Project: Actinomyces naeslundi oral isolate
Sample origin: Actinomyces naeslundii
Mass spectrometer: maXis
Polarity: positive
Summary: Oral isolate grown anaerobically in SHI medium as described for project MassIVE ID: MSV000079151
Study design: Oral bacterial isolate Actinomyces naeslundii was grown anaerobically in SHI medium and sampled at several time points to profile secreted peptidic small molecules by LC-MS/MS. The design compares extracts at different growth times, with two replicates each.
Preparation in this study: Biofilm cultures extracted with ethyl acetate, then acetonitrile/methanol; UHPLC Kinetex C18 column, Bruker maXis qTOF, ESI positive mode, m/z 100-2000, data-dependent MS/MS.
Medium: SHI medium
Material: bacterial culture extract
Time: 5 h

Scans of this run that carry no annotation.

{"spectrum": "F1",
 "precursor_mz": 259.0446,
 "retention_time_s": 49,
 "x": [103.0751, 117.0928, 121.9632, 124.0091, 129.0978, 135.1180, 140.0080, 149.0631, 153.0180, 154.0710, 154.9294, 168.0578, 173.0976, 173.1605, 174.9929, 179.0950, 180.0605, 196.1028, 196.9214, 198.1341, 198.1593, 198.9081, 235.0337, 239.0076, 244.9514, 257.0901, 257.1571, 257.2493],
 "ab": [36.1, 43.7, 52.9, 47.9, 44.5, 37.0, 55.5, 48.7, 36.1, 52.1, 47.1, 43.7, 37.0, 69.7, 44.5, 63.8, 90.7, 37.0, 39.5, 50.4, 49.6, 54.6, 50.4, 40.3, 45.4, 38.7, 46.2, 100.0]}

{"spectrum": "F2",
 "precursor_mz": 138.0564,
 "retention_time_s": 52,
 "x": [107.0570, 120.0425, 120.0847, 121.0847, 122.0907, 136.1110, 138.0554],
 "ab": [12.3, 10.8, 10.0, 28.7, 7.3, 23.7, 100.0]}

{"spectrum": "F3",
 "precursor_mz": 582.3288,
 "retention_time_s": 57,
 "x": [129.1026, 178.0206, 204.0322, 215.1351, 222.1238, 226.1580, 240.1331, 250.1114, 252.1172, 301.1094, 328.9300, 329.2405, 333.1598, 344.2347, 357.1765, 380.9403, 392.0398, 402.4758, 448.2117, 450.8701, 459.2974, 472.1127, 491.8914, 500.1311, 505.1685, 532.9604, 564.3107, 582.3206],
 "ab": [43.2, 11.1, 10.3, 20.2, 11.9, 10.3, 20.0, 10.3, 11.7, 13.5, 10.1, 10.7, 12.7, 10.7, 24.2, 12.3, 12.9, 11.9, 11.7, 12.9, 11.1, 11.3, 13.9, 10.5, 13.5, 12.3, 11.5, 100.0]}

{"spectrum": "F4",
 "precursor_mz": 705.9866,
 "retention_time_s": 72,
 "x": [315.0676, 316.9356, 351.1185, 368.3791, 388.9215, 396.4104, 402.8076, 453.9860, 455.0000, 456.9761, 472.9264, 477.5733, 477.9123, 499.8778, 505.0034, 514.9492, 543.9888, 559.9983, 602.0222, 622.0211, 644.0075, 645.0118, 661.7545, 668.0048, 685.0504, 689.7047, 695.9488, 705.9807],
 "ab": [12.5, 9.0, 10.3, 12.1, 16.3, 8.8, 11.1, 9.0, 9.4, 13.6, 8.6, 12.5, 13.2, 8.4, 8.4, 12.5, 9.6, 9.8, 17.8, 17.2, 100.0, 12.8, 10.7, 10.0, 11.3, 9.4, 9.8, 30.1]}

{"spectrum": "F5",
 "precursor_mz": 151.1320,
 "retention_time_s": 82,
 "x": [91.0555, 93.0682, 104.0128, 105.0668, 107.0570, 107.0817, 110.0072, 110.0824, 115.0527, 118.0672, 120.0819, 122.0621, 125.9850, 128.9848, 132.0793, 134.0947, 135.1029, 135.1324, 136.1073, 136.9891, 148.9902, 149.1141, 151.1300],
 "ab": [8.8, 6.8, 6.5, 5.9, 3.9, 4.8, 5.9, 5.4, 6.8, 6.4, 11.5, 5.5, 5.9, 5.5, 6.5, 51.7, 100.0, 6.5, 21.4, 3.9, 5.0, 4.4, 34.0]}

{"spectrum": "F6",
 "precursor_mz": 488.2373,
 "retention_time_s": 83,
 "x": [130.0561, 143.0786, 144.1235, 170.0424, 205.0825, 245.1477, 297.1649, 302.9253, 314.0227, 318.1288, 320.8946, 331.2151, 331.8638, 363.9803, 371.1534, 386.8714, 391.2010, 393.9218, 412.2849, 421.2107, 422.9562, 426.8250, 441.9015, 447.6685, 453.0152, 453.2736, 461.9542, 485.1001],
 "ab": [11.7, 16.0, 11.5, 11.1, 15.1, 9.7, 10.8, 12.0, 11.1, 100.0, 20.5, 9.7, 11.7, 15.3, 10.2, 14.0, 9.7, 13.8, 9.9, 11.5, 11.5, 16.0, 12.9, 13.3, 12.4, 10.6, 13.1, 10.4]}

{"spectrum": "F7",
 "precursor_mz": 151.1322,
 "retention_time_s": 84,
 "x": [92.0553, 106.0749, 108.0644, 120.0776, 122.0599, 123.0885, 132.0031, 134.0957, 135.1032, 135.9057, 136.1069, 136.8726, 137.0846, 137.9785, 138.9902, 148.1121, 149.1165, 151.1295],
 "ab": [4.5, 3.0, 6.4, 13.0, 3.3, 5.1, 9.3, 40.3, 100.0, 2.8, 24.0, 2.7, 2.5, 4.0, 2.2, 2.8, 4.6, 21.5]}

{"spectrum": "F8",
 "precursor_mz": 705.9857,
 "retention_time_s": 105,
 "x": [240.0703, 389.0706, 402.8833, 405.9571, 439.2699, 457.9848, 481.1725, 481.7309, 490.0175, 519.0079, 523.9343, 533.9351, 539.9948, 561.0959, 562.9454, 579.7899, 579.9481, 582.0194, 602.0199, 602.2675, 622.0397, 623.0149, 644.0132, 644.0883, 645.0059, 646.0105, 676.7516, 705.9783],
 "ab": [6.9, 7.5, 11.1, 7.7, 6.9, 8.8, 7.9, 6.9, 8.1, 11.3, 7.7, 10.5, 14.3, 7.7, 9.8, 7.3, 8.4, 12.6, 36.0, 11.3, 11.3, 7.9, 100.0, 9.4, 22.7, 20.8, 7.7, 49.5]}

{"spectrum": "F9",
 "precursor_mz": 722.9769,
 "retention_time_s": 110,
 "x": [164.9250, 242.1098, 304.9065, 414.9686, 451.9570, 456.0151, 466.8866, 468.8495, 477.9992, 487.1494, 511.2615, 530.7944, 530.9274, 561.3978, 593.0479, 602.0168, 607.3676, 615.6947, 622.0007, 622.7816, 630.7634, 634.5276, 638.6149, 644.0013, 645.0090, 645.1041, 719.3320, 722.9730],
 "ab": [11.4, 10.4, 10.2, 10.0, 13.1, 8.6, 10.9, 14.3, 10.2, 7.6, 13.8, 8.6, 5.9, 6.2, 12.4, 7.8, 6.4, 12.6, 20.0, 9.0, 7.8, 9.7, 10.4, 100.0, 8.8, 8.6, 14.0, 19.5]}

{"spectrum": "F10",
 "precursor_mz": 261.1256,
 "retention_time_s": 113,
 "x": [100.9905, 107.0476, 108.0518, 113.0692, 119.0456, 122.0600, 127.0842, 136.0755, 137.0777, 146.9929, 147.0375, 153.0661, 154.0743, 155.0769, 156.0760, 160.9241, 188.1203, 219.1012, 230.0325, 233.0244, 233.1283, 234.1418, 236.0629, 241.9798, 244.9796, 250.8455, 259.0948, 259.1070],
 "ab": [9.4, 50.0, 12.1, 21.3, 9.9, 9.0, 9.0, 100.0, 10.5, 8.8, 10.5, 9.4, 17.5, 21.9, 8.1, 9.0, 8.6, 11.2, 9.4, 12.1, 36.2, 14.2, 15.6, 12.0, 9.4, 8.5, 10.3, 9.9]}

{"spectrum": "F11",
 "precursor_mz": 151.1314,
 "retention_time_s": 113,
 "x": [90.9796, 94.0789, 96.0289, 105.0301, 110.0073, 110.9752, 120.0778, 122.0951, 128.0148, 128.9826, 130.0199, 132.0817, 132.9110, 133.0005, 133.0854, 134.0981, 134.9447, 135.1029, 135.1389, 136.0613, 136.1067, 149.0583, 149.1155, 151.1294],
 "ab": [10.0, 8.5, 10.8, 7.6, 6.5, 7.1, 11.3, 5.8, 5.6, 4.2, 7.8, 5.8, 4.0, 6.7, 6.5, 26.9, 3.5, 100.0, 5.5, 6.3, 16.8, 5.1, 8.1, 36.4]}

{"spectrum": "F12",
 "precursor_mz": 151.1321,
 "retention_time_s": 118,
 "x": [106.0688, 108.0808, 110.0094, 116.9324, 120.0798, 124.0180, 127.9899, 128.0215, 130.0720, 132.0016, 133.0050, 133.0632, 134.0961, 134.8591, 135.0348, 135.1037, 136.1088, 137.1825, 144.1594, 147.0025, 149.1068, 151.1295],
 "ab": [6.4, 7.5, 7.1, 9.3, 14.0, 7.5, 7.7, 6.7, 5.5, 20.8, 8.5, 9.2, 43.9, 7.6, 7.7, 100.0, 18.1, 5.2, 4.2, 6.7, 3.4, 47.9]}

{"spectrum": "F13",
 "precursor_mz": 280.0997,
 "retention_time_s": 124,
 "x": [134.9608, 142.0453, 149.0097, 162.9934, 168.0424, 169.0242, 170.9364, 172.0754, 178.0261, 191.0221, 193.0105, 195.1425, 195.9106, 213.9169, 213.9489, 219.1088, 220.0289, 220.1116, 223.0206, 223.9042, 229.0465, 231.9320, 234.8812, 237.9382, 238.2299, 241.0859, 245.0419, 248.9798],
 "ab": [80.0, 66.2, 61.2, 61.2, 87.5, 51.2, 56.2, 75.0, 62.5, 57.5, 62.5, 75.0, 62.5, 65.0, 85.0, 77.5, 60.0, 100.0, 73.7, 67.5, 53.8, 55.0, 63.7, 60.0, 77.5, 65.0, 57.5, 80.0]}

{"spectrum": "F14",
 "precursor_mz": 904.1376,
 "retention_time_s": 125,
 "x": [281.8404, 282.9875, 283.0992, 284.1082, 378.0329, 386.8598, 439.0906, 456.0193, 509.0454, 528.8841, 539.1351, 634.9338, 643.7804, 643.8915, 644.0099, 644.7833, 645.0154, 646.0178, 648.4648, 648.5205, 654.9989, 659.4832, 662.0155, 665.0606, 673.9382, 739.9530, 816.8027, 842.2576],
 "ab": [3.4, 3.9, 26.9, 9.6, 6.0, 3.9, 5.3, 4.6, 4.9, 3.8, 4.9, 3.4, 4.5, 4.0, 100.0, 3.6, 23.7, 6.5, 3.2, 3.5, 5.2, 3.2, 3.8, 4.5, 5.3, 3.8, 3.7, 3.2]}

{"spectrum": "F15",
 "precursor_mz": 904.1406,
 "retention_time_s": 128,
 "x": [223.0562, 283.1049, 297.1512, 359.0235, 401.9532, 426.3853, 443.0403, 448.8231, 495.9918, 534.8875, 549.5544, 555.9834, 624.0585, 629.3596, 644.0135, 644.9974, 646.4340, 671.4399, 679.0471, 688.8841, 688.9781, 706.9912, 722.9875, 753.6144, 765.0541, 810.0368, 825.8484, 837.8679],
 "ab": [11.0, 38.0, 8.7, 8.9, 11.4, 12.3, 9.8, 9.8, 7.3, 7.3, 11.8, 6.5, 9.1, 8.9, 100.0, 6.9, 7.5, 8.7, 8.5, 10.6, 8.1, 6.5, 8.5, 9.1, 7.5, 6.7, 7.5, 7.1]}

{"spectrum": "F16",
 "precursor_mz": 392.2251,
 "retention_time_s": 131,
 "x": [124.0203, 143.1195, 149.0212, 172.1093, 190.0634, 200.1000, 207.0252, 213.0822, 218.9556, 223.1484, 223.9101, 226.8980, 234.8843, 247.9320, 252.8668, 259.9284, 296.9695, 329.1815, 348.0020, 349.0027, 349.1187, 353.0715, 357.9873, 358.0137, 369.0111, 369.9736, 379.0086, 392.2213],
 "ab": [43.8, 57.0, 91.7, 43.8, 42.1, 45.5, 46.3, 56.2, 43.0, 52.1, 50.4, 46.3, 46.3, 44.6, 45.5, 56.2, 46.3, 54.5, 49.6, 48.8, 53.7, 44.6, 46.3, 53.7, 47.1, 49.6, 45.5, 100.0]}

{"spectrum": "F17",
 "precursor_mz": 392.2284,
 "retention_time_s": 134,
 "x": [130.0834, 143.0790, 149.0265, 155.0880, 169.1354, 171.0744, 194.0903, 202.9450, 228.1348, 232.8543, 242.9994, 270.9816, 284.1438, 297.9890, 299.0825, 311.1657, 313.1664, 328.1917, 331.0994, 333.9519, 334.3958, 344.8260, 348.1192, 351.0089, 355.9531, 360.0096, 367.1387, 383.2070],
 "ab": [67.0, 61.0, 63.0, 60.0, 58.0, 85.0, 63.0, 64.0, 60.0, 64.0, 67.0, 68.0, 59.0, 73.0, 65.0, 85.0, 59.0, 100.0, 65.0, 59.0, 68.0, 79.0, 60.0, 69.0, 64.0, 67.0, 76.0, 61.0]}

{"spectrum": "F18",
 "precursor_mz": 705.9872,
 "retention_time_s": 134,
 "x": [186.0135, 320.9768, 374.9514, 417.1201, 440.9651, 453.1255, 463.5127, 492.5099, 495.9831, 497.2426, 529.9511, 582.0094, 589.7363, 601.9649, 602.0267, 603.0344, 608.2214, 622.0209, 637.9814, 644.0092, 644.0638, 644.1137, 645.0141, 646.0302, 653.6138, 665.8513, 687.3599, 705.9778],
 "ab": [8.8, 9.6, 9.5, 8.9, 8.4, 7.7, 8.1, 9.8, 7.4, 7.7, 7.7, 10.4, 7.7, 7.9, 16.8, 8.1, 9.3, 7.7, 10.2, 100.0, 13.7, 9.1, 23.3, 7.9, 10.5, 10.0, 8.2, 21.6]}

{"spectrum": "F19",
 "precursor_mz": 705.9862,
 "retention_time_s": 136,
 "x": [307.9513, 363.8780, 365.9005, 371.9669, 375.9772, 416.9331, 427.0308, 435.9935, 463.1101, 481.7354, 496.9764, 562.7331, 567.9620, 581.9869, 595.6146, 602.0178, 612.9521, 623.7952, 635.9473, 639.9535, 644.0093, 644.3713, 645.0156, 645.1193, 646.0166, 685.9987, 695.3137, 705.9786],
 "ab": [8.9, 9.6, 9.6, 11.9, 8.0, 10.9, 9.8, 10.4, 11.1, 9.5, 12.1, 10.4, 8.2, 10.4, 10.9, 15.2, 8.9, 10.4, 10.4, 11.9, 100.0, 12.2, 36.9, 13.7, 8.9, 8.3, 8.3, 23.0]}

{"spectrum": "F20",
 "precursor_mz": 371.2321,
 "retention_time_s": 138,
 "x": [100.9685, 111.0975, 116.9669, 127.0843, 155.0806, 169.1336, 175.1487, 206.9164, 215.1381, 243.9354, 247.9326, 254.1515, 272.1578, 278.9844, 300.9854, 301.9252, 310.0013, 323.8606, 333.8574, 338.0049, 355.9635, 358.0024],
 "ab": [20.2, 12.1, 11.5, 33.2, 11.5, 23.1, 13.0, 13.4, 100.0, 11.3, 20.0, 23.5, 37.4, 12.3, 12.3, 11.5, 14.4, 11.3, 12.5, 12.1, 22.5, 15.6]}

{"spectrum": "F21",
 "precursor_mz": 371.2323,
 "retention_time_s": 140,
 "x": [155.0801, 169.1331, 174.9775, 194.9730, 215.1373, 216.1416, 250.9715, 254.1435, 267.9368, 272.1572, 273.1514, 275.1714, 296.9557, 306.0996, 317.9958, 325.2202, 328.9907, 330.0027, 330.9980, 331.9458, 333.1704, 338.0044, 347.9998, 348.6504, 353.2264, 359.0085, 369.7019],
 "ab": [21.2, 22.6, 11.2, 12.0, 100.0, 13.8, 14.4, 21.2, 11.2, 54.7, 11.6, 13.6, 12.2, 11.8, 16.2, 16.0, 16.0, 11.8, 14.8, 11.4, 11.6, 12.8, 15.6, 11.6, 12.0, 12.8, 11.4]}

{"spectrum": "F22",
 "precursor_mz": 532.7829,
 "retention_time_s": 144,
 "x": [127.0871, 155.0784, 208.7555, 224.0977, 228.1348, 244.0708, 250.9747, 259.1365, 272.1614, 278.9211, 294.1468, 312.2057, 355.8592, 357.1631, 364.2843, 369.1855, 395.8716, 400.9922, 411.9578, 439.9125, 457.1420, 471.1621, 495.2520, 504.1226, 504.7618, 529.7586, 530.6934, 532.7775],
 "ab": [7.4, 11.4, 8.6, 7.2, 9.2, 9.7, 10.0, 10.3, 10.8, 11.1, 8.2, 9.2, 7.1, 8.6, 8.5, 7.2, 8.9, 7.6, 7.1, 7.2, 10.8, 7.9, 7.7, 8.3, 8.6, 8.0, 7.1, 100.0]}

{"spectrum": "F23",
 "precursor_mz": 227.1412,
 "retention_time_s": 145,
 "x": [100.9305, 101.9475, 114.0889, 114.9567, 123.9848, 124.1156, 125.0687, 136.9262, 142.9053, 145.9271, 147.1135, 147.9596, 153.0402, 153.1037, 153.1460, 154.1254, 157.0122, 163.1255, 166.1053, 171.1457, 173.9575, 181.0951, 181.1410, 187.9893, 196.8999, 208.0286, 218.9909, 227.1378],
 "ab": [5.1, 5.6, 5.7, 5.7, 5.9, 5.4, 12.9, 7.7, 5.2, 5.1, 5.1, 5.7, 5.4, 10.5, 6.6, 5.1, 5.3, 5.9, 5.5, 5.7, 5.7, 33.5, 5.9, 6.1, 5.9, 6.3, 5.2, 100.0]}

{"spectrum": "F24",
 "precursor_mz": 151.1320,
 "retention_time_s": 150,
 "x": [88.0124, 110.0072, 110.9695, 115.0505, 118.9134, 118.9205, 118.9858, 119.0857, 120.0780, 121.9478, 122.0951, 123.0642, 124.0778, 127.9877, 128.8334, 130.0198, 132.0041, 134.0973, 135.0047, 135.1034, 135.8922, 136.1099, 136.1680, 136.9285, 137.0985, 138.1521, 151.1292],
 "ab": [6.7, 8.1, 3.8, 3.7, 7.5, 4.8, 7.6, 7.2, 8.0, 6.7, 5.7, 3.4, 9.8, 5.6, 3.6, 9.3, 7.0, 21.7, 7.9, 100.0, 3.4, 6.2, 5.0, 7.9, 6.9, 2.7, 23.4]}

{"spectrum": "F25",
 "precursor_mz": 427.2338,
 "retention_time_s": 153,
 "x": [127.0977, 129.0685, 143.0817, 173.0846, 210.0572, 254.1089, 281.0891, 288.9815, 306.1414, 319.3422, 320.1607, 321.0052, 333.1631, 339.1362, 344.1130, 358.8313, 359.1744, 363.1990, 363.6944, 364.2014, 364.7250, 371.2188, 372.9155, 375.6723, 386.8441, 388.9175, 403.2550, 427.2323],
 "ab": [12.7, 16.5, 22.8, 11.3, 13.7, 11.7, 12.1, 13.3, 14.9, 14.7, 13.1, 12.1, 12.1, 12.9, 12.7, 11.9, 12.3, 100.0, 38.3, 15.3, 16.7, 11.3, 12.1, 11.3, 13.3, 15.9, 14.1, 15.9]}

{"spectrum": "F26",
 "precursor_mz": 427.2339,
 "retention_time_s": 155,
 "x": [143.0824, 143.1242, 160.9999, 161.0857, 171.0067, 171.0709, 214.1265, 250.0518, 255.1410, 271.1683, 287.9472, 308.3460, 312.9305, 318.9512, 332.1468, 335.9843, 340.1453, 340.9050, 343.2018, 359.2084, 363.2008, 363.7001, 364.2050, 376.9425, 384.2377, 390.8824, 417.1769, 423.6528],
 "ab": [14.3, 13.2, 15.9, 11.7, 11.9, 14.3, 15.2, 13.2, 14.3, 12.6, 11.9, 13.9, 12.1, 12.8, 16.3, 12.1, 16.8, 12.1, 11.9, 14.6, 100.0, 36.2, 27.4, 12.4, 27.6, 12.4, 13.0, 12.8]}

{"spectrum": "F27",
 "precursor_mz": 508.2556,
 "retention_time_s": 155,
 "x": [110.0704, 112.0898, 131.1159, 147.0435, 203.0583, 209.1024, 227.0899, 227.1138, 229.1398, 237.1467, 247.0115, 254.1533, 336.9115, 357.1706, 357.1969, 362.1791, 373.1538, 380.6841, 392.2113, 414.1621, 419.1978, 426.1552, 446.4567, 477.0641, 478.1993, 479.1833, 496.5238, 508.2504],
 "ab": [59.0, 7.9, 10.1, 9.3, 8.5, 14.8, 10.2, 16.8, 8.8, 7.3, 7.0, 8.0, 9.6, 7.6, 7.0, 9.2, 7.5, 7.5, 8.5, 12.1, 8.2, 8.5, 10.2, 7.8, 7.9, 7.8, 8.6, 100.0]}

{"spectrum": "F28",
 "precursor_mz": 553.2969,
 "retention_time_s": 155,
 "x": [140.0787, 155.0830, 165.0988, 171.0769, 186.0901, 255.1461, 272.1753, 293.1305, 295.1990, 313.1487, 323.2253, 330.1982, 334.1785, 334.6686, 342.1843, 343.0322, 362.9370, 379.1597, 382.7048, 392.8837, 439.8707, 446.7216, 462.9557, 466.2381, 475.2466, 476.2472, 520.2555, 535.3663],
 "ab": [37.1, 42.1, 36.5, 35.8, 40.3, 62.9, 39.6, 41.5, 37.7, 40.3, 41.5, 36.5, 55.4, 42.8, 36.5, 39.6, 37.7, 37.7, 78.0, 41.5, 37.1, 43.4, 39.0, 43.4, 40.3, 100.0, 42.1, 46.5]}

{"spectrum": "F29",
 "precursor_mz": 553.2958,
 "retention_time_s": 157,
 "x": [129.1012, 158.0913, 165.1014, 197.1018, 249.1493, 250.1241, 270.1075, 285.1555, 298.1573, 329.1937, 333.1611, 342.1767, 379.1463, 382.7077, 383.2084, 436.2344, 466.2466, 466.7446, 475.2680, 475.7467, 477.6554, 481.2855, 497.2894, 528.1931, 528.9938, 547.2335, 547.8901, 553.2887],
 "ab": [18.4, 11.2, 10.9, 11.8, 16.2, 12.3, 11.8, 13.9, 11.1, 15.9, 10.7, 16.2, 10.7, 24.1, 14.4, 11.4, 23.9, 13.5, 12.5, 19.6, 11.4, 10.7, 19.4, 11.2, 12.5, 11.4, 12.5, 100.0]}

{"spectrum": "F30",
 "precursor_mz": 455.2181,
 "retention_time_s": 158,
 "x": [127.0483, 167.0801, 215.1380, 216.1420, 229.9540, 233.1185, 237.9443, 241.0828, 242.1160, 256.9083, 259.9926, 304.1251, 333.1595, 338.1547, 341.2277, 359.2461, 363.2329, 366.8604, 371.0501, 377.1241, 383.1111, 384.8582, 402.0849, 409.2093, 413.2717, 414.2640, 418.0961, 432.5015],
 "ab": [9.6, 9.4, 100.0, 26.1, 11.9, 13.0, 11.2, 11.0, 10.4, 10.8, 13.7, 10.4, 8.3, 11.2, 8.3, 12.6, 10.3, 8.8, 8.6, 9.7, 8.6, 8.8, 8.6, 9.0, 10.3, 8.8, 11.7, 8.8]}
